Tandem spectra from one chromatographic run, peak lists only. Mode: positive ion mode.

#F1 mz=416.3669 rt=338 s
(70.0265,40); (84.0463,26); (85.0648,17); (88.0406,56); (97.0676,14); (109.0686,10); (114.0602,133); (119.0575,10); (132.0732,817); (133.0763,80); (150.0865,90); (283.2477,18); (297.2668,15); (311.2819,1000); (312.2854,273); (313.2879,35); (416.3657,216)

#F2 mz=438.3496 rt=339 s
(70.0263,19); (88.0416,31); (114.0613,35); (132.0731,762); (133.0748,59); (229.1366,47); (284.2492,19); (395.1536,68); (438.3502,1000)

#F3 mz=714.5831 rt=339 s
(120.9979,10); (176.0153,17); (188.1186,11); (194.9804,16); (231.0626,17); (246.1679,15); (247.0575,10); (314.2363,344); (315.2397,71); (316.2444,11); (342.2661,12); (382.3022,11); (396.3194,11); (398.2381,13); (433.1299,9); (508.4151,10); (520.4132,280); (521.4155,107); (522.4221,20); (711.5641,12); (712.5674,24); (714.5840,1000)

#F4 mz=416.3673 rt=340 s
(70.0257,27); (71.0462,12); (84.0417,10); (88.0402,62); (97.0675,12); (114.0604,107); (115.0644,10); (132.0734,906); (133.0762,79); (135.0886,10); (150.0862,71); (283.2511,16); (297.2650,10); (311.2824,1000); (312.2853,304); (313.2870,38); (416.3652,212)

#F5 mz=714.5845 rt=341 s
(86.0612,14); (120.9977,15); (176.0150,17); (201.1031,25); (231.0610,12); (246.1692,18); (247.0555,13); (274.2003,13); (314.2365,402); (315.2388,83); (316.2418,13); (328.2506,12); (382.3012,12); (398.2371,21); (452.3498,15); (453.3561,12); (519.2570,26); (520.4118,251); (521.4158,133); (522.4187,29); (712.5731,54); (714.5845,1000)

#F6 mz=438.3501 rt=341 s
(70.0266,48); (88.0408,46); (132.0728,826); (133.0775,73); (159.0872,47); (183.1268,76); (211.1205,59); (229.1346,73); (309.2686,49); (311.0502,47); (395.1585,168); (397.1607,46); (398.2376,93); (438.3498,1000)

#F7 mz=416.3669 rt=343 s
(88.0386,12); (96.0568,13); (114.0609,95); (119.0551,14); (132.0730,729); (133.0763,78); (150.0874,41); (251.0300,35); (297.2649,18); (311.2817,1000); (312.2859,310); (313.2891,26); (416.3651,145)

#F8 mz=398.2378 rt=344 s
(146.0791,19); (396.2187,48); (398.2372,1000)

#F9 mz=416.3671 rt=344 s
(70.0247,39); (86.0593,15); (88.0416,53); (97.0666,22); (114.0597,108); (119.0563,40); (132.0734,864); (133.0768,106); (150.0846,47); (301.1035,18); (311.2823,1000); (312.2861,296); (313.2921,40); (416.3690,204)

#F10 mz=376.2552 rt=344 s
(86.0243,135); (87.0299,27); (91.0189,32); (98.0264,32); (105.0381,26); (117.0384,227); (119.0554,685); (120.0575,39); (130.9727,32); (131.0575,140); (133.0717,40); (143.0602,28); (145.0740,1000); (146.0790,113); (157.0770,54); (159.0913,350); (160.0944,118); (171.0934,54); (185.1096,26); (204.1525,29); (249.1477,25); (376.2556,31)

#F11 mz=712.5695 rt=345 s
(194.9820,7); (201.1040,7); (231.0624,7); (256.1913,6); (270.2041,7); (314.2366,21); (366.2743,6); (380.2863,29); (382.3019,16); (383.3058,6); (394.3034,83); (395.3057,18); (398.2346,11); (452.3475,8); (462.3711,31); (476.3868,10); (520.4185,21); (521.4119,7); (537.4855,21); (538.4899,6); (588.4708,7); (712.5684,1000)

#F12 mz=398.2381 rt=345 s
(285.2265,97); (340.3457,54); (398.2373,1000)

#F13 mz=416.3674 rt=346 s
(88.0398,46); (114.0601,99); (132.0739,705); (150.0886,60); (311.2820,1000); (312.2867,400); (313.2894,49); (416.3658,226)

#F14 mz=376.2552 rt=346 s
(86.0244,166); (89.0247,44); (117.0393,279); (119.0549,885); (120.0571,188); (130.0453,46); (130.9723,73); (131.0590,132); (132.0633,44); (133.0720,186); (145.0738,1000); (146.0776,90); (148.9887,44); (159.0914,418); (160.0935,87); (171.0915,46); (187.1260,57); (204.1533,72); (223.0289,52); (245.0549,48); (376.2508,48)

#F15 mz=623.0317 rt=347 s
(125.9622,48); (269.9215,43); (289.9286,70); (290.9136,43); (329.9480,44); (331.9428,124); (333.9401,42); (351.9510,93); (353.9461,48); (393.9620,229); (395.9593,41); (413.9695,140); (415.9647,155); (455.9822,216); (457.9787,57); (475.9883,228); (477.9854,390); (478.9822,44); (540.0039,1000); (541.0063,99); (558.0139,319); (623.0316,961)

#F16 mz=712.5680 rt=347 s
(194.9795,6); (270.2038,8); (314.2308,5); (366.2682,6); (380.2838,30); (381.2897,8); (382.2966,7); (394.3025,60); (395.3061,22); (396.3060,6); (462.3687,32); (463.3761,10); (476.3834,7); (520.4188,9); (537.4857,17); (538.4887,7); (712.5674,1000)

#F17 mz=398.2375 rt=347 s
(159.0915,91); (398.2397,1000)

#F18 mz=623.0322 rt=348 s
(269.9211,49); (287.9333,44); (289.9296,58); (331.9426,117); (333.9362,46); (351.9502,84); (353.9434,46); (393.9621,256); (395.9593,44); (413.9691,163); (415.9656,132); (455.9821,217); (457.9797,67); (475.9888,231); (477.9845,389); (478.9843,39); (540.0037,1000); (541.0073,104); (558.0145,328); (623.0309,885)

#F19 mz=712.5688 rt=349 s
(194.9843,7); (201.0990,6); (247.0600,8); (270.2082,6); (286.1263,9); (313.2596,7); (314.2384,12); (315.2347,6); (380.2857,39); (381.2862,10); (382.3019,7); (394.3019,59); (395.3054,19); (398.2350,8); (462.3697,37); (463.3735,16); (530.4307,7); (537.4832,34); (538.4851,16); (588.4579,6); (712.5679,1000)

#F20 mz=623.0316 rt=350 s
(125.9626,45); (269.9228,53); (289.9293,70); (290.9119,41); (329.9473,44); (331.9426,138); (333.9408,48); (351.9500,83); (353.9456,48); (373.9546,46); (393.9633,222); (413.9711,137); (415.9650,130); (455.9823,191); (457.9777,72); (475.9901,229); (477.9853,400); (478.9810,43); (540.0038,1000); (541.0071,93); (558.0157,330); (623.0322,798)

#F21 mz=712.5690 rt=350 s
(86.0595,11); (120.9997,9); (159.0661,7); (176.0153,8); (194.9825,13); (231.0644,11); (247.0593,10); (270.2037,8); (314.2347,14); (326.2372,14); (380.2868,30); (381.2874,9); (394.3045,43); (395.3115,9); (398.2411,15); (462.3674,33); (463.3701,18); (519.2541,10); (520.4148,7); (537.4813,27); (538.4884,15); (712.5684,1000)

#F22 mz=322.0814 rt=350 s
(147.9968,54); (162.0120,101); (166.9622,232); (167.9686,1000); (168.9694,102); (169.9640,93); (180.9789,82); (181.9831,127); (191.0214,45); (224.0011,911); (225.0042,65); (225.9954,61); (280.0694,67)

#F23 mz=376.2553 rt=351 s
(86.0249,75); (117.0385,113); (119.0553,1000); (120.0573,107); (126.0608,64); (130.9750,95); (131.0555,99); (133.0744,73); (145.0745,579); (146.0768,79); (148.9857,79); (159.0920,341); (187.1253,107); (190.0993,90); (202.1039,62); (204.1523,216); (230.1333,61); (374.2990,108); (376.2523,106)

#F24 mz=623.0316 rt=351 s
(269.9211,54); (287.9345,45); (289.9303,82); (291.9264,48); (329.9467,46); (331.9429,129); (333.9396,45); (351.9500,91); (353.9452,51); (373.9543,42); (393.9628,256); (395.9579,52); (413.9691,140); (415.9660,134); (455.9824,218); (457.9778,63); (475.9897,258); (477.9843,401); (540.0038,1000); (541.0057,94); (558.0148,323); (623.0320,861)

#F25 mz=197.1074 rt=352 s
(70.0263,365); (72.0415,117); (98.0255,605); (111.9965,91); (124.0815,363); (141.1102,156); (153.0403,192); (154.0471,1000); (155.0454,68); (169.1091,272); (181.0820,73); (195.0922,55); (197.1076,283)

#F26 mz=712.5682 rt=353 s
(187.0838,23); (187.1209,27); (194.9805,71); (244.1098,18); (270.2052,19); (312.2125,34); (314.2363,20); (326.2374,22); (342.2653,18); (370.2657,27); (380.2828,32); (381.2856,20); (394.3002,46); (395.3087,21); (462.3710,41); (463.3693,19); (485.2981,22); (519.2583,42); (520.4090,18); (537.4861,91); (538.4920,56); (712.5680,1000)

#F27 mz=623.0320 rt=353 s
(269.9223,46); (287.9323,55); (289.9297,89); (290.9142,52); (291.9235,56); (329.9476,45); (331.9424,139); (351.9500,94); (353.9462,59); (373.9571,49); (393.9630,254); (395.9586,63); (413.9701,151); (415.9662,119); (455.9819,211); (457.9785,50); (475.9895,251); (477.9850,407); (540.0039,1000); (541.0071,96); (558.0142,369); (623.0316,822)

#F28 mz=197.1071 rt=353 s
(70.0259,383); (72.0420,109); (91.0180,80); (98.0264,355); (100.0410,52); (124.0827,431); (126.0490,55); (141.1114,73); (153.0393,78); (154.0468,1000); (155.0484,56); (169.1101,228); (197.1056,173)

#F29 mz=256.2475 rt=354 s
(83.0492,79); (102.0581,172); (130.0938,104); (130.9723,65); (195.0939,53); (256.2468,1000)

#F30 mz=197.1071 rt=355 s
(70.0266,358); (72.0416,131); (98.0263,421); (111.9955,98); (124.0816,451); (125.0424,63); (136.0190,71); (137.0460,67); (141.1100,136); (153.0385,136); (154.0466,1000); (155.0516,140); (169.1105,256); (180.0804,63); (195.0909,52); (197.1079,394)

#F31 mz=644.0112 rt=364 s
(255.2171,247); (283.2491,1000); (284.2524,241); (311.2830,246); (640.3953,115); (640.5847,83); (641.4033,111); (642.4091,77); (644.0135,105)

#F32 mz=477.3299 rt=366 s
(105.0359,18); (147.0503,18); (148.0589,29); (159.0508,22); (215.1232,33); (223.1405,12); (227.1255,15); (251.0363,63); (284.1611,14); (307.0968,48); (308.1022,15); (363.1614,42); (364.1600,16); (475.3003,15); (477.3297,1000)

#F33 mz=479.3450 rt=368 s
(70.0265,21); (142.9114,33); (215.1215,24); (251.0335,28); (421.3031,32); (476.3319,52); (477.3299,298); (479.3434,1000)

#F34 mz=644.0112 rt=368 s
(100.0820,50); (176.9689,55); (198.9486,45); (229.1335,45); (255.2153,214); (283.2499,1000); (284.2509,229); (311.2847,192); (312.2858,61); (335.2459,63); (640.5907,69); (641.3314,49); (641.4082,555); (641.5577,45); (641.5988,75); (642.4084,206); (644.0095,135)

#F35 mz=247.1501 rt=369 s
(83.0264,58); (98.0263,93); (120.0489,352); (124.0571,1000); (125.0412,51); (125.0597,126); (148.0591,271); (153.0402,54); (154.0487,247); (165.0851,56); (172.0870,66); (189.0988,57)

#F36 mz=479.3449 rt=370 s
(148.0593,41); (251.0278,38); (476.3236,60); (477.3312,140); (479.3445,1000)

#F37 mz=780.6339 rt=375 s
(184.0515,80); (314.2312,10); (326.1990,8); (366.2676,10); (380.2976,10); (381.2871,15); (382.3045,31); (383.3056,8); (394.3057,25); (437.1866,28); (448.3545,9); (462.3670,18); (520.4183,18); (588.4794,31); (589.4944,8); (780.6321,1000)

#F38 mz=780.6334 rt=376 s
(184.0513,51); (366.2733,9); (380.2839,10); (382.3040,21); (394.3038,31); (437.1838,22); (448.3468,9); (462.3782,15); (463.3731,8); (520.4130,8); (588.4736,27); (589.4802,7); (605.5321,8); (780.6331,1000)

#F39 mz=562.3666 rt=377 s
(133.0574,29); (171.1242,52); (263.1205,41); (360.1810,25); (361.1879,41); (559.1281,247); (559.3686,37); (559.4207,103); (559.5212,83); (560.1345,149); (560.3787,29); (560.4152,30); (560.5256,25); (562.3669,1000)

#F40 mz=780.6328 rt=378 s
(184.0505,99); (198.9490,10); (244.1077,8); (314.2354,13); (380.2884,12); (382.3058,18); (383.3067,18); (394.3034,26); (395.3058,16); (437.1889,12); (448.3467,11); (451.2392,9); (462.3676,23); (463.3717,12); (520.4130,10); (530.4357,10); (588.4764,7); (605.5419,8); (778.6083,10); (780.6320,1000)

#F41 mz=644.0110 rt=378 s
(95.0512,47); (198.9546,56); (255.2164,266); (256.2194,99); (283.2488,967); (284.2519,202); (311.2816,256); (312.2890,46); (640.5852,116); (641.4065,1000); (641.5891,140); (642.4116,485)

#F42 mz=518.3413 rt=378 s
(133.0589,27); (299.0502,27); (515.3015,30); (515.3912,91); (516.3846,37); (518.3402,1000)

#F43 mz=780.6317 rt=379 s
(184.0519,101); (194.9814,9); (270.2047,16); (314.2320,12); (380.2906,14); (381.2910,10); (382.3038,17); (394.3111,17); (395.3099,14); (462.3694,29); (530.4327,12); (605.5410,16); (780.6317,1000)

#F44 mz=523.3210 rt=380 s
(116.0401,22); (159.0405,57); (247.2272,22); (265.2357,23); (283.2509,26); (365.2565,177); (366.2628,47); (381.2946,177); (382.2955,64); (403.2732,174); (404.2823,35); (463.2984,765); (464.3019,255); (465.3012,69); (521.3741,26); (523.3209,1000)

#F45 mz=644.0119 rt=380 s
(86.0578,43); (183.1261,47); (255.2176,252); (256.2208,45); (283.2487,1000); (284.2558,323); (311.2822,221); (312.2860,80); (640.5875,219); (641.4078,451); (641.5876,121); (642.4119,198)

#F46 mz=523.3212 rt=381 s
(95.0503,27); (97.0697,14); (109.0668,16); (135.0914,12); (149.1046,13); (159.0394,72); (181.0227,52); (247.2273,24); (265.2348,33); (283.2452,14); (305.2312,25); (365.2559,164); (366.2585,72); (367.2652,19); (381.2914,161); (382.2973,76); (403.2734,169); (404.2787,68); (463.2972,988); (464.3018,330); (465.3074,39); (523.3209,1000)

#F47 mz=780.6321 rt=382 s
(184.0508,225); (314.2431,17); (380.2864,17); (394.3013,33); (462.3696,21); (523.3190,23); (605.5413,22); (778.5898,20); (780.6321,1000)

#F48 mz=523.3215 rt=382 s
(95.0525,20); (109.0701,23); (111.0829,13); (121.0735,14); (149.1050,13); (159.0393,39); (181.0244,55); (247.2253,12); (265.2362,39); (283.2506,14); (305.2307,33); (365.2564,235); (366.2584,38); (367.2675,12); (381.2921,180); (382.2973,57); (403.2741,145); (404.2758,41); (463.2977,938); (464.3025,277); (465.3032,34); (523.3210,1000)

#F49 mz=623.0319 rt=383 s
(269.9238,46); (289.9298,78); (329.9478,45); (331.9428,130); (333.9396,46); (351.9493,75); (352.9366,42); (353.9467,53); (373.9544,45); (393.9630,214); (395.9569,48); (413.9696,157); (415.9658,132); (455.9820,180); (457.9776,71); (475.9901,226); (477.9846,396); (478.9801,45); (540.0032,1000); (541.0068,82); (558.0149,309); (623.0310,959)

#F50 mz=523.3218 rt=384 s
(135.0898,12); (139.0853,9); (149.1095,9); (159.0409,45); (181.0228,44); (247.2239,10); (265.2366,38); (305.2289,13); (365.2563,160); (366.2609,50); (367.2618,13); (381.2910,178); (382.2976,63); (403.2744,137); (404.2811,41); (405.2839,13); (463.2986,849); (464.3018,300); (465.3014,22); (523.3208,1000)

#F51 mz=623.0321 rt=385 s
(125.9619,40); (289.9290,69); (290.9141,54); (329.9457,42); (331.9424,124); (333.9386,44); (351.9498,79); (353.9458,38); (393.9630,225); (395.9592,43); (413.9696,154); (415.9659,142); (455.9812,194); (457.9768,69); (475.9891,229); (477.9851,388); (540.0034,1000); (541.0042,102); (558.0142,356); (623.0314,921)

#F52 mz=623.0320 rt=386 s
(289.9292,59); (290.9139,44); (291.9252,43); (329.9474,42); (331.9426,125); (333.9397,49); (351.9488,93); (353.9453,50); (373.9535,44); (393.9616,216); (395.9594,47); (413.9695,132); (415.9651,166); (455.9824,186); (457.9800,60); (475.9887,251); (477.9858,371); (478.9829,42); (540.0039,1000); (541.0053,96); (558.0144,312); (623.0317,870)

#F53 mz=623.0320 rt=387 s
(125.9629,39); (269.9234,45); (287.9344,48); (289.9296,80); (290.9134,50); (329.9469,42); (331.9424,114); (351.9496,82); (353.9446,42); (373.9573,48); (393.9626,262); (395.9577,45); (413.9703,153); (415.9668,121); (455.9829,219); (457.9792,57); (475.9885,255); (477.9855,372); (540.0041,1000); (541.0070,98); (558.0142,337); (623.0316,845)

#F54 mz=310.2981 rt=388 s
(72.0062,533); (73.0083,30); (83.0499,34); (100.0443,47); (101.0481,27); (114.0595,152); (115.0607,39); (121.0695,32); (128.0779,183); (139.0858,29); (142.0961,171); (149.1055,28); (156.1125,196); (170.1304,110); (184.1486,86); (198.1638,32); (212.1774,35); (240.2145,49); (254.2358,31); (268.2455,27); (268.2839,44); (310.2973,1000)

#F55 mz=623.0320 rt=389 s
(125.9613,47); (274.9180,44); (289.9284,57); (290.9141,44); (291.9238,41); (331.9425,130); (333.9366,45); (351.9494,81); (353.9455,50); (373.9555,44); (393.9620,247); (395.9602,46); (413.9693,123); (415.9651,134); (455.9815,200); (457.9792,68); (475.9892,259); (477.9842,366); (540.0037,1000); (541.0081,94); (558.0159,343); (623.0314,920)

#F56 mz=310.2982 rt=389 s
(72.0058,341); (100.0419,117); (107.0542,69); (114.0598,172); (128.0763,185); (142.0950,117); (149.1048,38); (156.1145,133); (170.1298,84); (184.1429,48); (198.1625,36); (218.8501,34); (240.2164,34); (310.2975,1000)

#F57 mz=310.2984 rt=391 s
(72.0057,335); (83.0500,50); (114.0600,97); (124.0528,30); (128.0771,109); (142.0955,147); (156.1146,147); (170.1307,48); (184.1458,75); (198.1606,34); (226.1991,40); (256.2466,48); (268.2482,30); (268.2849,45); (310.2982,1000)

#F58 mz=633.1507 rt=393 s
(194.9782,26); (223.0443,40); (225.0284,29); (227.0174,15); (284.9947,24); (285.9951,28); (286.9934,28); (299.0459,35); (300.0511,40); (301.0451,44); (355.0593,63); (356.0583,44); (357.0572,80); (358.0591,26); (359.0179,17); (359.0603,16); (361.0219,20); (371.0919,18); (373.0951,18); (431.0768,18); (631.4821,15); (633.1502,1000)

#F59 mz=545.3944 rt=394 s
(145.0340,5); (148.0584,12); (215.1217,24); (216.1253,11); (227.1219,9); (283.1895,26); (284.1897,7); (545.3948,1000)

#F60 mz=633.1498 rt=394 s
(73.0085,20); (194.9803,18); (223.0451,47); (224.0467,28); (225.0412,46); (226.0302,25); (227.0270,16); (281.0374,29); (284.9966,39); (285.9984,16); (286.9967,39); (299.0516,29); (301.0507,41); (355.0582,54); (356.0619,64); (357.0561,135); (358.0608,26); (359.0168,17); (361.0203,18); (372.0965,24); (373.0864,18); (633.1498,1000)

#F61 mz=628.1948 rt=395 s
(149.0187,101); (167.0308,83); (223.0444,567); (224.0447,89); (225.0248,362); (226.0245,85); (266.9845,162); (281.0364,150); (284.9948,427); (285.9945,121); (297.0698,84); (299.0486,542); (300.0509,168); (301.0457,119); (355.0599,1000); (356.0606,418); (357.0575,204); (359.0169,281); (360.0222,91); (371.0939,208); (429.0826,92); (625.0336,88)

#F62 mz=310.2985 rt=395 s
(156.1119,108); (256.2450,130); (310.2987,1000)

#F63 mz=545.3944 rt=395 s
(79.9865,23); (116.0380,19); (136.0459,19); (148.0599,29); (211.1211,22); (215.1170,46); (216.1262,25); (227.1217,22); (261.1044,19); (283.1951,16); (542.3325,32); (543.3309,19); (543.3780,17); (545.3940,1000)

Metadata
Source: Staphylococcus sp.
Acquired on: impact HD
Material: culture extract of skin isolate
Setting: human skin isolate
Medium: TSB
Extract: SPE HLB, 100% MeOH elution
Data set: Human Skin Microbiome Isolates
